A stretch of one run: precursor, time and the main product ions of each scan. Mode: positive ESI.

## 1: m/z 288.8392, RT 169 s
(110.0728 53)  (120.0806 41)  (127.0882 30)  (129.1042 98)  (130.0891 24)  (137.0734 24)  (141.0678 22)  (143.1184 31)  (147.1154 21)  (155.0833 27)  (156.0794 100)  (159.0751 38)  (179.1129 22)  (183.1110 50)  (187.0684 39)  (193.1065 28)  (215.1380 28)  (217.1461 21)  (222.1620 22)  (266.1320 23)  (277.9119 29)  (279.1708 33)

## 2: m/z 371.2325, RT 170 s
(110.0724 57)  (112.0876 33)  (120.0831 50)  (128.1092 22)  (129.1034 67)  (130.1072 24)  (132.0828 25)  (136.0772 28)  (141.1041 20)  (155.0836 29)  (156.0775 31)  (157.1360 28)  (175.0556 26)  (200.1387 26)  (203.1445 21)  (213.0897 43)  (215.1409 100)  (220.0786 20)  (225.1307 24)  (240.1385 25)  (253.1263 22)  (259.1141 23)

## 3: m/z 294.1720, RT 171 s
(110.0249 25)  (110.0722 72)  (111.0754 25)  (117.9925 24)  (120.0826 65)  (129.1026 100)  (136.0768 55)  (143.0948 37)  (165.0544 29)  (171.0162 23)  (173.1301 30)  (176.1193 29)  (178.0624 31)  (185.0962 56)  (195.0883 57)  (213.0924 41)  (233.0772 30)  (242.7696 23)  (245.1737 32)  (268.1299 23)  (280.1748 31)  (290.1603 27)

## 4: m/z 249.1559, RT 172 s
(120.0833 35)  (129.1034 100)  (130.1039 68)  (132.0782 25)  (136.0741 27)  (139.0904 36)  (150.0941 26)  (151.0856 43)  (154.0898 39)  (157.1385 27)  (162.9390 24)  (166.0608 24)  (167.1023 47)  (168.0191 25)  (173.0575 27)  (173.1492 28)  (181.0509 27)  (185.0270 29)  (189.0400 29)  (212.0690 26)  (222.1235 36)  (235.0273 26)

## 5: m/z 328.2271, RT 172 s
(102.0400 8)  (103.0542 12)  (110.0702 12)  (115.0900 10)  (116.0699 9)  (120.0823 100)  (121.0849 19)  (123.0457 10)  (129.1034 21)  (132.1017 9)  (136.0773 17)  (157.1080 9)  (159.0916 7)  (165.0585 9)  (169.1354 13)  (209.0656 7)  (212.0641 9)  (215.1411 31)  (229.1541 16)  (231.1699 7)  (240.0947 10)  (258.1488 7)

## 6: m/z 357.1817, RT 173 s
(110.0726 100)  (120.0821 76)  (129.1039 80)  (136.0790 42)  (139.1276 33)  (155.0832 30)  (167.0136 35)  (167.0831 39)  (169.0620 36)  (181.0599 42)  (183.1142 42)  (184.1077 35)  (187.0401 29)  (197.0341 29)  (226.1189 29)  (228.1357 43)  (231.1140 29)  (239.0874 50)  (251.0944 35)  (251.1555 29)  (266.1515 29)  (309.1230 29)

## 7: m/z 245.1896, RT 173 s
(97.9879 27)  (100.0754 29)  (110.0730 27)  (118.0660 29)  (120.0826 100)  (123.9690 30)  (130.0627 45)  (131.0745 27)  (132.1059 76)  (138.0242 56)  (158.0094 27)  (161.0519 28)  (165.0033 28)  (175.0332 29)  (177.0705 28)  (180.0944 29)  (183.1305 30)  (200.1515 42)  (211.0454 48)  (219.9340 33)  (221.1428 30)  (231.0716 31)

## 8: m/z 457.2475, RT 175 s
(102.0558 94)  (113.0696 54)  (114.0562 55)  (115.0863 100)  (120.0805 53)  (129.1024 75)  (132.1021 91)  (136.0745 66)  (143.1233 55)  (156.0750 61)  (166.0894 53)  (173.0925 51)  (181.1017 56)  (197.1286 64)  (215.1404 76)  (226.1225 52)  (229.1576 92)  (260.1932 55)  (309.1287 52)  (313.1248 52)  (329.1574 61)  (368.2006 49)

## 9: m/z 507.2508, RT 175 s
(113.0706 47)  (126.0560 49)  (129.1043 100)  (130.0913 55)  (141.0692 47)  (151.0514 51)  (183.1503 48)  (195.1196 62)  (197.1326 47)  (200.1387 46)  (215.1360 64)  (244.1427 47)  (265.1223 64)  (268.1781 50)  (280.1395 46)  (283.1394 56)  (308.1266 54)  (330.1690 62)  (354.1893 62)  (365.2055 49)  (377.1038 63)  (440.1850 50)

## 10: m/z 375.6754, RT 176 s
(118.0855 21)  (120.0809 24)  (129.1044 100)  (132.1066 18)  (143.0446 21)  (155.0854 17)  (166.0905 22)  (173.1306 22)  (185.0583 57)  (187.1418 22)  (201.1263 21)  (203.0685 40)  (231.0651 31)  (233.1493 20)  (240.1365 19)  (254.1619 19)  (256.1368 19)  (260.2004 25)  (263.1407 22)  (279.1361 17)  (308.1769 20)  (343.1298 18)

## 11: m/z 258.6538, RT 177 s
(102.0372 65)  (116.0713 57)  (120.0799 72)  (129.1032 58)  (130.0663 46)  (144.0843 30)  (158.1217 42)  (160.0709 30)  (170.0707 28)  (172.0813 47)  (185.1012 39)  (189.7746 28)  (190.1126 28)  (200.1556 43)  (207.1850 30)  (215.1234 58)  (218.9363 54)  (229.1576 28)  (234.9343 33)  (236.9490 100)  (237.9532 28)  (254.1613 44)

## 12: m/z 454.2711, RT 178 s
(110.0750 25)  (120.0819 27)  (129.1052 59)  (136.0749 49)  (141.1045 100)  (169.0972 85)  (182.0871 31)  (185.1718 37)  (198.1279 25)  (215.1401 68)  (228.1336 27)  (229.1572 53)  (258.1495 28)  (272.1645 27)  (297.6925 25)  (298.1418 31)  (335.1250 26)  (370.2300 38)  (418.7486 82)  (419.2516 34)  (426.2380 75)  (435.1859 26)

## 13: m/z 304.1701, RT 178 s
(100.0299 23)  (107.0496 54)  (110.0708 77)  (111.0921 23)  (129.1051 34)  (131.0692 23)  (132.0824 46)  (141.1063 31)  (146.0626 62)  (147.0682 34)  (147.1125 32)  (159.0909 53)  (181.0846 23)  (184.1113 25)  (188.0714 100)  (205.0364 26)  (209.0986 23)  (216.9250 25)  (241.0517 29)  (259.0692 31)  (259.9156 23)  (281.1378 23)

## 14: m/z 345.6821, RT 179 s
(102.0549 48)  (115.0857 36)  (120.0813 43)  (121.0845 39)  (129.1041 100)  (130.0855 50)  (132.0857 67)  (143.0455 43)  (167.0869 36)  (171.0774 85)  (171.1207 44)  (173.0897 36)  (181.0642 41)  (185.0921 40)  (197.1319 43)  (207.0905 38)  (217.1540 51)  (219.0874 35)  (227.1065 41)  (230.1167 50)  (248.1116 40)  (309.1055 34)

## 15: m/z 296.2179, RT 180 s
(104.0536 62)  (110.0708 26)  (119.0520 32)  (120.0820 100)  (129.1029 67)  (132.0790 23)  (132.1044 22)  (136.0776 35)  (153.1081 23)  (156.1347 23)  (175.0883 32)  (183.1201 38)  (185.0937 28)  (198.9889 24)  (204.1084 24)  (216.0582 23)  (219.1172 24)  (227.0475 29)  (233.0575 25)  (244.1733 37)  (249.1297 31)  (252.1583 23)

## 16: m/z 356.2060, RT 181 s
(110.0732 53)  (120.0830 39)  (129.0684 18)  (129.1024 100)  (132.1046 21)  (143.1196 20)  (159.1146 88)  (160.1200 24)  (167.0952 15)  (185.0945 17)  (188.1523 18)  (195.0923 29)  (213.0846 18)  (216.0991 13)  (237.1297 15)  (240.1391 16)  (276.1431 14)  (296.1277 14)  (308.1803 25)  (324.6802 19)  (326.1038 16)  (329.1528 14)

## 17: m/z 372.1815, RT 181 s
(110.0710 60)  (112.0908 26)  (120.0813 42)  (125.1142 22)  (129.1043 100)  (130.0669 59)  (130.1095 29)  (141.0710 22)  (147.1134 32)  (150.0917 22)  (152.1492 31)  (167.0813 31)  (169.0672 26)  (169.1023 30)  (173.1327 26)  (207.0991 23)  (244.1598 23)  (247.1960 23)  (257.1444 25)  (266.1515 27)  (268.1520 31)  (368.0712 25)

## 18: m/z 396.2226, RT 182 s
(102.0573 25)  (110.0734 85)  (116.0699 23)  (120.0818 100)  (129.0685 29)  (129.1042 38)  (132.1115 21)  (152.0825 60)  (157.1010 22)  (159.0768 24)  (166.0878 57)  (169.1002 39)  (187.1127 22)  (197.1307 27)  (215.1451 21)  (231.0838 31)  (268.1636 26)  (318.1385 22)  (336.2014 29)  (379.6686 24)  (380.1572 24)  (396.2192 31)

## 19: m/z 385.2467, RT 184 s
(110.0756 23)  (116.0742 26)  (120.0823 53)  (127.0875 26)  (129.1039 100)  (153.1032 24)  (155.1167 25)  (157.1021 26)  (158.0979 35)  (160.0810 29)  (174.0906 31)  (197.1347 26)  (201.1266 29)  (215.1407 85)  (226.1219 27)  (229.1214 29)  (229.1587 45)  (239.1028 24)  (247.1303 25)  (253.1675 28)  (278.0480 31)  (325.1291 25)

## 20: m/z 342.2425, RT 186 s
(110.0725 44)  (113.1087 18)  (115.0857 17)  (119.0529 28)  (129.1042 42)  (131.1216 19)  (142.0869 17)  (153.0687 29)  (154.0527 19)  (173.0497 22)  (197.0453 18)  (206.0968 18)  (217.0833 29)  (224.9234 18)  (226.1608 18)  (229.1584 100)  (233.9972 17)  (236.1240 17)  (245.1092 18)  (258.0469 18)  (265.0681 18)  (297.9207 21)

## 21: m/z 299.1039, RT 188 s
(103.0561 31)  (107.0481 48)  (110.0716 39)  (111.0544 29)  (116.0120 32)  (119.0564 30)  (120.0831 100)  (130.0677 30)  (136.0790 50)  (137.0066 27)  (139.0455 33)  (144.1177 27)  (149.9625 27)  (156.1023 27)  (170.0679 33)  (180.0672 28)  (188.0759 30)  (203.0776 27)  (206.0436 29)  (209.0023 27)  (229.0793 28)  (241.1135 28)

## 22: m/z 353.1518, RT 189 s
(96.0473 31)  (102.0682 36)  (104.0514 35)  (120.0811 100)  (146.0643 58)  (171.1177 43)  (201.1257 70)  (212.9253 58)  (216.0787 40)  (225.0667 33)  (243.1101 32)  (253.1339 46)  (258.1251 35)  (273.1022 50)  (282.9243 40)  (292.0927 33)  (308.1238 35)  (309.1498 99)  (326.1721 44)  (329.1730 36)  (340.1407 36)  (350.1024 32)

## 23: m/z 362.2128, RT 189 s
(112.0887 31)  (114.0610 18)  (120.0814 100)  (129.1022 27)  (130.0845 26)  (132.1028 36)  (136.0718 41)  (141.1023 23)  (155.0831 24)  (156.1039 27)  (159.0903 24)  (169.1344 20)  (173.1295 22)  (183.1493 22)  (197.1291 32)  (200.1021 18)  (201.1245 29)  (215.1412 52)  (216.1421 28)  (219.1407 18)  (284.9027 19)  (340.0791 19)

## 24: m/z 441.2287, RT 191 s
(110.0738 19)  (120.0815 100)  (136.0763 38)  (164.1077 28)  (167.0812 18)  (180.1021 18)  (196.1401 30)  (198.0961 28)  (198.1345 19)  (210.0931 18)  (212.1398 26)  (230.1357 18)  (231.1137 25)  (247.1209 21)  (263.0824 19)  (264.1257 34)  (311.1758 21)  (357.1858 71)  (358.1832 20)  (377.1528 19)  (387.1977 25)  (394.1885 21)

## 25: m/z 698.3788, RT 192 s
(127.0903 48)  (155.0833 74)  (156.0816 30)  (159.0754 32)  (211.1484 27)  (215.1403 100)  (244.1709 35)  (252.1361 49)  (284.1685 39)  (294.1799 36)  (298.1475 34)  (323.2104 59)  (324.2161 31)  (351.2074 46)  (352.2089 39)  (438.2414 43)  (541.2484 31)  (567.2838 48)  (568.2769 48)  (663.3483 30)  (696.3787 28)  (698.3831 78)

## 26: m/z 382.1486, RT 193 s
(106.0665 100)  (114.0386 62)  (118.0679 52)  (120.0805 59)  (127.0499 27)  (146.0603 37)  (157.0792 45)  (160.0435 100)  (173.0722 56)  (178.0889 85)  (185.0729 35)  (187.0561 67)  (200.0407 36)  (201.0677 63)  (202.0676 27)  (206.0855 31)  (213.0694 49)  (216.0669 34)  (247.0790 36)  (259.0872 27)  (285.1284 29)  (287.0872 29)

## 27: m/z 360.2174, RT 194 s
(110.0722 13)  (113.1068 14)  (114.1121 17)  (120.0815 29)  (138.0925 23)  (141.1035 80)  (143.1186 23)  (144.1236 15)  (154.0527 12)  (155.1205 13)  (156.1023 70)  (158.1004 15)  (169.1319 13)  (183.1118 26)  (184.1013 20)  (193.0927 15)  (201.1269 100)  (214.1268 15)  (237.0587 12)  (246.1895 12)  (254.1666 14)  (300.3578 13)

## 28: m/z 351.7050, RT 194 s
(118.0877 48)  (120.0812 100)  (127.0459 51)  (136.0764 39)  (143.1255 37)  (155.0829 53)  (156.0769 47)  (201.0896 44)  (201.1200 70)  (231.1201 53)  (253.1126 48)  (254.1635 97)  (255.1705 39)  (264.9102 42)  (266.1028 36)  (286.1066 41)  (293.8777 36)  (294.8997 40)  (306.1246 39)  (327.8095 36)  (332.1708 54)  (344.6571 38)

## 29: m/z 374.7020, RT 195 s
(116.0736 34)  (120.0817 39)  (129.1038 76)  (130.1033 21)  (132.1028 48)  (133.0623 22)  (136.0768 20)  (141.1018 20)  (154.0521 28)  (181.0634 43)  (185.1316 35)  (205.0991 19)  (217.0836 55)  (225.1304 23)  (229.1571 100)  (243.1387 23)  (244.0970 24)  (263.1412 22)  (276.1758 29)  (319.1581 20)  (325.1844 21)  (357.2546 21)

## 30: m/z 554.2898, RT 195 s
(120.0833 47)  (129.1022 100)  (136.0771 63)  (137.0812 44)  (161.0959 57)  (173.1285 59)  (201.1228 76)  (212.1299 62)  (215.1391 72)  (217.0830 44)  (227.1075 66)  (229.1553 58)  (241.0857 48)  (249.1270 44)  (258.1635 50)  (294.1917 46)  (318.1449 50)  (336.1607 57)  (338.1269 43)  (362.1788 46)  (403.6808 45)  (447.2545 47)

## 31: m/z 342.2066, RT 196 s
(103.0603 41)  (118.0843 40)  (120.0834 100)  (122.0786 43)  (136.0778 86)  (183.1147 58)  (186.0046 38)  (192.0846 40)  (199.0759 37)  (200.0768 54)  (201.1000 42)  (219.0406 40)  (221.0185 37)  (229.1503 56)  (230.0804 40)  (237.9287 40)  (239.0397 56)  (254.1310 55)  (263.0437 37)  (271.1070 40)  (283.1184 37)  (339.2436 42)

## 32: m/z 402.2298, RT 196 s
(113.0712 9)  (120.0832 16)  (128.0924 13)  (129.1018 16)  (132.0783 11)  (155.0821 33)  (156.0879 9)  (166.0864 11)  (173.1300 100)  (187.1457 16)  (195.1137 14)  (201.1258 32)  (203.1065 24)  (229.1553 11)  (244.1436 9)  (245.1924 9)  (254.1598 15)  (274.1689 11)  (350.1711 15)  (357.2059 10)  (361.6657 9)  (384.2090 15)

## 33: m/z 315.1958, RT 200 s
(105.0330 35)  (116.0707 52)  (120.0835 57)  (123.0944 34)  (157.1335 51)  (164.0715 41)  (185.1026 41)  (188.0732 35)  (196.1467 35)  (210.1288 40)  (223.0915 34)  (228.1872 35)  (237.1408 100)  (242.0848 35)  (246.0490 42)  (254.1650 100)  (259.1571 43)  (263.1364 67)  (275.1485 42)  (283.8959 34)  (293.0151 38)  (300.1198 34)

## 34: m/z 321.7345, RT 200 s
(120.0813 100)  (121.0889 35)  (129.1040 38)  (143.1194 47)  (147.1115 49)  (156.0824 55)  (157.1060 34)  (188.1032 33)  (198.0999 35)  (224.7652 36)  (228.9558 34)  (231.1745 34)  (246.1867 61)  (247.1491 34)  (264.0826 49)  (269.9344 33)  (270.0741 33)  (276.9076 44)  (293.1727 34)  (302.0866 36)  (304.0840 51)  (307.9065 35)

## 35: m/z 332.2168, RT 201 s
(103.0800 21)  (110.0742 27)  (129.1010 32)  (132.1009 25)  (135.0869 21)  (166.0645 38)  (181.1077 33)  (183.1486 29)  (185.0775 19)  (191.0764 21)  (194.1145 21)  (207.1256 30)  (232.9390 21)  (235.1231 100)  (236.1230 31)  (254.0930 34)  (264.1035 21)  (290.9010 21)  (302.0999 19)  (306.1598 86)  (313.6674 21)  (330.1934 41)

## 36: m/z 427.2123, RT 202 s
(98.0589 13)  (103.0538 15)  (105.0709 11)  (120.0817 57)  (134.0974 28)  (144.0827 13)  (155.0816 10)  (160.0965 11)  (162.0931 100)  (163.0952 14)  (167.0824 15)  (171.0816 12)  (173.1287 19)  (183.1601 12)  (185.0930 11)  (227.0775 9)  (251.1474 11)  (264.1278 16)  (297.1572 14)  (309.1809 9)  (316.1849 10)  (327.2224 9)

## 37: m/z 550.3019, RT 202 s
(118.0883 28)  (129.1014 35)  (185.1668 36)  (201.1239 55)  (258.1457 100)  (325.1584 32)  (371.2374 43)  (389.2295 38)  (417.1993 36)  (418.7782 35)  (433.2379 30)  (438.2323 41)  (469.2555 32)  (479.2545 30)  (498.9916 28)  (504.6134 28)  (507.4941 39)  (532.3033 39)  (547.3129 37)  (548.2101 28)  (548.3510 39)  (548.7568 32)

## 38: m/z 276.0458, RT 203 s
(110.0713 75)  (118.9218 29)  (120.0817 100)  (121.0867 62)  (122.0742 29)  (134.9487 38)  (135.9418 30)  (140.8985 40)  (140.9174 43)  (151.0582 30)  (153.0022 31)  (158.0704 34)  (162.1068 31)  (174.0591 34)  (191.9440 34)  (192.9562 41)  (208.1515 31)  (212.1154 32)  (223.0677 34)  (231.9347 29)  (239.9221 33)  (241.0918 30)

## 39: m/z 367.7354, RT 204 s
(110.0724 21)  (120.0844 6)  (132.1039 28)  (157.1351 66)  (166.0634 19)  (166.0865 7)  (173.1285 6)  (181.1108 14)  (185.1311 9)  (196.1300 6)  (207.1276 10)  (208.1257 7)  (209.1055 18)  (219.0848 7)  (235.1225 100)  (236.1273 8)  (288.1480 7)  (306.1591 34)  (307.1658 14)  (322.1896 9)  (323.1905 10)  (355.2836 7)

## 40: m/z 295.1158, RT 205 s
(102.0370 27)  (103.0564 24)  (109.9991 10)  (119.0361 11)  (120.0815 100)  (140.0141 10)  (146.0988 12)  (146.9653 10)  (174.9135 10)  (178.0278 11)  (183.0066 17)  (199.0310 10)  (202.0211 11)  (209.0973 11)  (233.8998 10)  (243.0688 10)  (249.9447 11)  (256.9019 11)  (267.0906 11)  (277.0897 10)  (278.9042 13)  (282.0846 16)

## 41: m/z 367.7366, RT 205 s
(110.0722 18)  (120.0809 25)  (132.1007 15)  (136.0777 12)  (157.1343 83)  (158.1404 25)  (162.1043 12)  (166.0647 33)  (173.1305 10)  (185.1302 16)  (207.1254 41)  (209.1060 16)  (219.0995 14)  (235.1229 100)  (236.1237 18)  (269.8951 12)  (304.1813 9)  (306.1583 52)  (313.1671 10)  (314.1289 8)  (322.1942 27)  (359.2447 10)

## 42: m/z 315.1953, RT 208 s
(111.0796 52)  (120.0825 100)  (130.0634 55)  (159.0971 67)  (185.1023 59)  (186.1023 56)  (194.1328 51)  (204.0317 58)  (222.0315 51)  (253.0915 78)  (254.1636 66)  (263.1546 57)  (269.1437 54)  (271.1554 59)  (278.9062 56)  (279.1455 51)  (283.1285 51)  (284.2380 54)  (293.0969 57)  (297.0763 54)  (301.1033 51)  (306.1420 53)

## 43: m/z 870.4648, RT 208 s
(243.1357 49)  (245.1913 33)  (293.1548 32)  (375.6855 42)  (398.1707 43)  (415.1897 33)  (431.2508 32)  (496.2480 42)  (497.2545 53)  (622.3163 46)  (628.3367 100)  (629.3420 35)  (640.2886 41)  (644.3618 33)  (645.7417 31)  (712.4377 32)  (716.7469 32)  (739.3815 33)  (741.3815 31)  (755.6118 34)  (852.4617 64)  (867.3690 41)

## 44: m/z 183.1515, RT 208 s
(88.9520 24)  (97.9568 22)  (101.9476 16)  (115.9820 20)  (118.9638 20)  (122.0170 20)  (124.9717 38)  (130.9804 23)  (133.9800 100)  (134.9458 17)  (134.9805 19)  (136.9484 19)  (138.9587 20)  (140.9604 15)  (142.9875 41)  (152.9555 20)  (156.9813 24)  (163.9670 25)  (168.9663 16)  (170.9199 22)  (174.9924 19)  (176.9857 17)

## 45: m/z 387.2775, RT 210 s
(99.0461 11)  (129.1012 29)  (130.0654 12)  (136.0735 12)  (142.0869 14)  (157.1085 10)  (165.0314 10)  (174.0617 11)  (178.1214 31)  (179.1248 12)  (187.1040 13)  (203.0804 10)  (205.1325 100)  (206.1358 36)  (213.0947 11)  (267.1167 13)  (280.1759 12)  (311.2260 11)  (313.1002 10)  (335.1359 11)  (357.1142 12)  (376.2643 10)

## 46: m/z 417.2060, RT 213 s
(103.0558 26)  (110.0710 100)  (120.0818 61)  (129.1016 55)  (180.1057 51)  (211.1166 24)  (230.0774 25)  (250.1289 36)  (252.1487 41)  (261.9602 24)  (263.1395 77)  (274.1393 26)  (279.0910 46)  (295.1614 28)  (321.6518 24)  (340.1553 23)  (357.6724 28)  (363.6706 26)  (372.1967 26)  (381.1962 25)  (407.1974 59)  (417.2000 24)

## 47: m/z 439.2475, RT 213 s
(120.0822 100)  (128.1077 87)  (129.1012 37)  (159.0944 41)  (201.1244 77)  (231.1685 37)  (263.1450 29)  (269.1241 36)  (279.1668 35)  (285.1951 31)  (320.2364 30)  (321.1869 68)  (322.1383 37)  (322.1871 43)  (329.2633 30)  (335.3874 29)  (358.1885 43)  (362.6542 30)  (369.4050 33)  (377.8836 30)  (383.2258 32)  (390.1779 30)

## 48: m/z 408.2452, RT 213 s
(116.0699 44)  (119.0824 50)  (120.0802 100)  (129.1033 94)  (130.0654 57)  (131.0692 47)  (132.1049 65)  (136.0791 48)  (215.0560 48)  (259.9990 47)  (282.0779 46)  (292.1281 47)  (294.7278 54)  (299.6821 46)  (326.1735 60)  (341.6635 47)  (351.6996 52)  (357.1758 50)  (362.1352 43)  (380.1657 44)  (383.7285 43)  (401.2240 65)

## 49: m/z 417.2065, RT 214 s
(110.0717 97)  (120.0817 78)  (130.0688 44)  (132.1045 49)  (183.1493 57)  (184.1013 61)  (187.1156 63)  (197.0676 41)  (217.0837 57)  (231.1231 48)  (252.1474 61)  (263.1407 71)  (295.1573 48)  (299.1380 49)  (302.1539 100)  (342.1272 48)  (347.1779 57)  (370.8906 50)  (389.1591 70)  (406.1887 52)  (407.1808 46)  (415.2830 44)

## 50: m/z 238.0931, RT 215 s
(107.0874 100)  (115.0558 45)  (120.0814 38)  (125.0429 38)  (130.0677 41)  (134.1018 64)  (140.0018 37)  (140.0305 39)  (145.0893 72)  (147.9174 45)  (156.9763 54)  (158.0996 40)  (164.8831 49)  (165.0774 42)  (182.9468 65)  (187.9203 38)  (198.9403 79)  (200.9320 37)  (205.0563 38)  (209.9529 40)  (219.9369 38)  (238.0914 45)

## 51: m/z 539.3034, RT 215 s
(121.0845 45)  (127.0853 36)  (242.1529 38)  (258.1347 36)  (306.7133 35)  (318.6570 36)  (343.1440 36)  (406.8204 40)  (442.4888 53)  (451.4899 57)  (463.3142 40)  (468.7663 37)  (469.6898 42)  (475.1219 35)  (480.4879 54)  (489.4968 36)  (493.5871 36)  (498.5016 100)  (507.5060 69)  (516.5211 51)  (523.2237 36)  (536.7389 38)

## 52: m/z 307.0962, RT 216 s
(129.1061 11)  (130.0659 100)  (141.0687 12)  (151.1321 11)  (170.0582 11)  (186.0562 12)  (200.0656 13)  (203.0719 12)  (203.9094 12)  (209.0915 11)  (215.1260 17)  (223.0529 12)  (232.9633 13)  (234.0591 15)  (242.0477 13)  (250.1115 12)  (262.1328 11)  (263.9077 10)  (264.0658 11)  (267.9174 22)  (281.0861 13)  (296.0560 21)

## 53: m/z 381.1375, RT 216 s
(97.0309 39)  (120.0821 100)  (136.0781 79)  (169.1371 40)  (171.0553 37)  (201.0774 42)  (227.1148 37)  (240.1318 42)  (244.8766 37)  (274.7789 37)  (281.1862 48)  (291.1037 37)  (291.9260 40)  (296.7608 42)  (302.0952 37)  (302.7597 38)  (304.1645 39)  (309.9073 37)  (337.0770 37)  (341.8953 37)  (353.1888 39)  (373.6576 38)

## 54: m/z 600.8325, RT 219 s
(116.0709 85)  (120.0804 59)  (295.1653 52)  (297.1955 65)  (302.1678 49)  (325.1922 56)  (358.1581 67)  (383.2208 69)  (399.2287 49)  (420.2334 55)  (424.2616 54)  (430.7260 74)  (438.2422 67)  (445.2599 58)  (467.7242 49)  (472.2597 100)  (479.7836 46)  (484.7003 49)  (497.1863 45)  (517.4985 49)  (533.2496 48)  (583.3670 65)

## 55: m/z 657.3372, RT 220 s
(122.0632 64)  (189.0898 64)  (215.1387 85)  (230.1318 98)  (231.1049 71)  (243.1341 94)  (246.1926 64)  (260.1724 64)  (263.1485 59)  (268.1716 69)  (316.1998 100)  (317.1926 60)  (411.2347 86)  (457.3448 62)  (517.2837 65)  (529.7626 61)  (535.2902 62)  (540.7624 61)  (549.2675 64)  (577.7568 59)  (605.9610 59)  (654.8872 61)

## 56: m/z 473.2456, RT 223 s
(120.0801 42)  (129.1032 19)  (143.1226 19)  (166.0864 25)  (169.1358 24)  (183.1204 26)  (197.1294 26)  (201.1248 100)  (215.1427 100)  (221.1369 19)  (229.1203 41)  (229.1593 29)  (230.1650 24)  (231.1150 50)  (335.7629 22)  (335.9233 19)  (356.8110 21)  (362.1794 20)  (378.1878 19)  (392.6687 29)  (402.1228 21)  (430.2346 20)

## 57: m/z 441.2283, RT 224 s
(105.0700 18)  (117.0696 13)  (120.0821 82)  (134.0976 30)  (144.0822 22)  (162.0944 100)  (163.0979 25)  (174.1121 16)  (197.1095 15)  (198.0987 17)  (209.1059 11)  (246.1160 12)  (264.1263 19)  (275.1801 13)  (279.1751 12)  (287.1309 15)  (321.1839 17)  (352.1572 11)  (357.1819 28)  (358.1920 15)  (369.1641 11)  (398.1696 14)

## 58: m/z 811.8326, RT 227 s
(159.0904 30)  (217.1038 30)  (229.1586 100)  (230.1167 30)  (245.1850 29)  (449.2096 35)  (461.1919 35)  (572.8146 39)  (582.3085 30)  (611.2291 30)  (642.2720 36)  (646.3842 41)  (646.7840 34)  (693.8409 30)  (706.2943 35)  (711.6411 31)  (734.0332 35)  (743.8522 31)  (765.0892 42)  (805.3279 34)  (810.2860 34)  (811.8241 100)

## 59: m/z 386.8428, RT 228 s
(132.1034 47)  (136.0749 100)  (182.0843 28)  (187.1055 26)  (193.1314 27)  (204.0942 26)  (219.0936 30)  (223.1108 95)  (245.0386 28)  (255.1124 30)  (261.1156 28)  (265.1233 48)  (266.0833 28)  (294.9021 30)  (305.1921 27)  (314.8882 28)  (330.3548 27)  (333.6620 31)  (336.8797 30)  (349.1646 27)  (375.1922 27)  (378.6772 36)

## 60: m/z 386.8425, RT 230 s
(101.0693 50)  (120.0804 100)  (130.0845 50)  (137.0798 50)  (143.1232 59)  (214.7992 57)  (222.0968 58)  (223.1194 50)  (234.9511 68)  (275.7860 60)  (281.1495 56)  (284.1038 54)  (289.1139 63)  (297.0935 52)  (299.9084 52)  (305.7452 52)  (309.9108 53)  (327.1721 51)  (329.8919 50)  (334.1493 60)  (360.3663 53)  (382.6922 61)

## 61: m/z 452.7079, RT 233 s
(107.0496 40)  (120.0812 80)  (130.0645 68)  (132.0760 40)  (136.0778 48)  (159.0927 97)  (170.0611 100)  (182.0875 69)  (187.1109 69)  (264.1503 59)  (311.1418 46)  (329.6606 41)  (354.1282 40)  (370.1781 45)  (389.0607 41)  (393.7000 40)  (394.1964 59)  (395.0978 51)  (400.6794 45)  (405.6786 69)  (408.2521 40)  (440.6919 46)

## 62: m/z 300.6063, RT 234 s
(118.0055 38)  (140.1434 100)  (141.1472 33)  (148.1256 37)  (160.9055 36)  (160.9282 33)  (209.1533 40)  (210.9085 38)  (211.0270 34)  (212.9256 35)  (220.0816 47)  (229.1185 34)  (230.9265 35)  (232.9420 34)  (235.1693 50)  (242.9154 36)  (244.9202 36)  (244.9420 42)  (251.9119 42)  (257.1125 37)  (261.1877 34)  (291.9226 38)

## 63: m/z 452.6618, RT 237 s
(118.0660 28)  (120.0823 100)  (166.0882 29)  (205.1162 33)  (251.1670 26)  (294.0961 27)  (306.1107 29)  (335.9307 26)  (337.9216 28)  (351.8958 26)  (356.0821 27)  (358.1092 33)  (374.7218 34)  (379.1268 65)  (390.7072 26)  (392.4282 27)  (405.2225 34)  (409.6970 26)  (417.1813 28)  (424.0977 26)  (429.1744 26)  (449.6990 27)

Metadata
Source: Homo sapiens
Mass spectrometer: maXis
Study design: Longitudinal sputum samples from cystic fibrosis patients were profiled by untargeted LC-MS/MS to see how the sputum metabolome changes through pulmonary exacerbation, treatment and stable periods. The design also examines patient-to-patient variation, including one patient followed over several exacerbations.
Preparation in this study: Sputum extracted sequentially with ethyl acetate then methanol, dried and redissolved in methanol. Bruker maXis qTOF, water/acetonitrile gradient with 0.1% formic acid, 840 s run, positive ion data-dependent MS/MS.
This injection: clinical group: cystic fibrosis; material: sputum; method: Bruker maXis qTOF, positive mode, LC-MS/MS; extract: ethyl acetate then methanol
Project: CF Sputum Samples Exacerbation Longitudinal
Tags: cystic fibrosis, sputum
